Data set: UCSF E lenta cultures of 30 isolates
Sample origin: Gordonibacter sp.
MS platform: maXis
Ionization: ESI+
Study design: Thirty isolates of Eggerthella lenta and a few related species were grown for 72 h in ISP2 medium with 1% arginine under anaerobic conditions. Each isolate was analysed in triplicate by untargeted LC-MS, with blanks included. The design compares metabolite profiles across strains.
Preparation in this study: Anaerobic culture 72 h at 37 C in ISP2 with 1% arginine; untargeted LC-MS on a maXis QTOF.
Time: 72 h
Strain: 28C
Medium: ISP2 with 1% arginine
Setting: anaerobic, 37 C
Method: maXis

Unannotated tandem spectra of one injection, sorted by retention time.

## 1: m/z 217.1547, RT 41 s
84.081: 56
84.958: 17
86.097: 68
91.056: 14
110.073: 24
112.086: 19
116.071: 38
117.074: 18
118.086: 50
120.080: 41
125.064: 14
129.102: 41
132.102: 95
147.110: 15
155.088: 19
156.077: 28
171.147: 24
173.130: 81
199.146: 14
201.123: 16
211.150: 16
217.157: 100

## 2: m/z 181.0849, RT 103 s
81.068: 20
88.930: 12
89.945: 13
96.076: 12
97.968: 25
109.989: 14
110.977: 14
113.963: 17
117.057: 12
119.046: 14
121.065: 29
123.043: 35
123.083: 23
136.079: 18
137.062: 14
137.967: 16
139.966: 20
139.999: 11
141.959: 33
159.970: 47
163.079: 20
181.085: 100

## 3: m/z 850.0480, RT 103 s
175.993: 5
210.918: 5
227.925: 11
228.915: 8
232.922: 4
299.929: 7
318.936: 7
346.178: 4
369.140: 5
387.165: 5
387.670: 4
451.954: 5
479.100: 4
482.460: 5
500.495: 4
564.962: 5
655.957: 8
675.988: 6
807.910: 8
807.998: 100
809.005: 14
850.060: 8

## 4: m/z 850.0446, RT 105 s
167.939: 4
173.080: 5
176.999: 5
187.144: 4
216.952: 5
227.927: 9
291.102: 4
297.926: 5
299.928: 6
319.934: 4
385.096: 4
477.191: 4
509.171: 4
543.954: 9
576.094: 4
621.474: 5
675.985: 11
693.989: 6
696.980: 4
808.001: 100
809.002: 21
850.056: 14

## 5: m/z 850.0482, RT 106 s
86.096: 4
146.059: 5
155.980: 5
165.944: 5
173.990: 5
175.988: 7
227.923: 6
228.912: 15
245.943: 6
247.930: 4
270.190: 4
319.935: 5
422.086: 4
523.952: 4
563.976: 5
580.213: 4
583.967: 4
675.978: 13
807.998: 100
809.003: 18
809.996: 4
850.043: 18

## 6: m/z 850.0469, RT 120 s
165.943: 5
212.916: 4
225.926: 5
227.930: 10
228.909: 15
236.962: 5
237.100: 6
245.937: 8
246.922: 7
248.919: 5
319.943: 5
369.200: 5
387.713: 9
411.954: 5
451.957: 8
543.962: 6
563.974: 5
675.998: 12
676.235: 4
807.999: 100
809.004: 32
850.058: 10

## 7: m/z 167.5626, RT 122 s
84.960: 100
98.976: 23
102.970: 37
109.064: 29
111.040: 10
125.986: 58
126.946: 12
127.024: 13
127.083: 11
128.002: 12
133.012: 13
137.077: 13
138.043: 11
139.981: 10
140.986: 11
141.099: 11
149.055: 17
151.026: 17
151.040: 21
156.021: 13
156.051: 26
158.995: 20

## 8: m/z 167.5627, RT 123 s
81.073: 11
84.960: 100
98.975: 61
113.965: 8
114.945: 7
123.076: 15
125.987: 50
133.018: 8
133.051: 9
135.061: 7
136.040: 7
138.043: 12
147.052: 22
150.093: 24
151.010: 9
151.027: 11
151.089: 8
152.978: 6
156.053: 56
157.064: 7
158.997: 50
165.058: 19

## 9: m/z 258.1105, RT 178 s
82.979: 5
108.995: 4
109.097: 4
120.079: 8
131.998: 4
136.076: 4
144.083: 4
149.133: 4
153.073: 5
167.061: 5
168.066: 4
170.064: 4
173.121: 6
182.088: 6
187.124: 6
211.091: 6
212.981: 4
221.156: 4
228.097: 5
229.104: 10
242.140: 5
258.114: 100

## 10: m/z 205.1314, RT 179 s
75.046: 13
81.033: 10
87.968: 18
115.057: 18
119.033: 11
120.081: 9
121.107: 11
132.080: 12
134.006: 12
138.055: 13
142.063: 14
143.069: 14
144.136: 11
151.027: 10
155.065: 23
173.072: 15
180.983: 13
182.047: 9
183.105: 19
188.074: 100
195.095: 10
205.134: 90

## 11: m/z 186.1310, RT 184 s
75.027: 18
81.960: 16
95.015: 19
98.975: 20
99.061: 17
101.057: 17
118.065: 18
127.098: 69
128.958: 16
133.019: 20
141.021: 17
144.074: 19
145.105: 100
149.079: 18
161.069: 18
161.105: 16
163.114: 100
164.957: 27
167.076: 30
167.145: 29
169.089: 23
170.052: 19

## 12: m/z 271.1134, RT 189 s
83.022: 35
91.053: 33
109.997: 33
115.051: 43
119.052: 63
123.080: 48
124.040: 48
127.043: 33
132.065: 37
135.081: 55
153.020: 100
166.076: 32
167.058: 70
172.979: 33
187.076: 55
195.053: 40
195.136: 33
197.084: 34
211.068: 33
228.114: 32
229.032: 37
254.252: 41
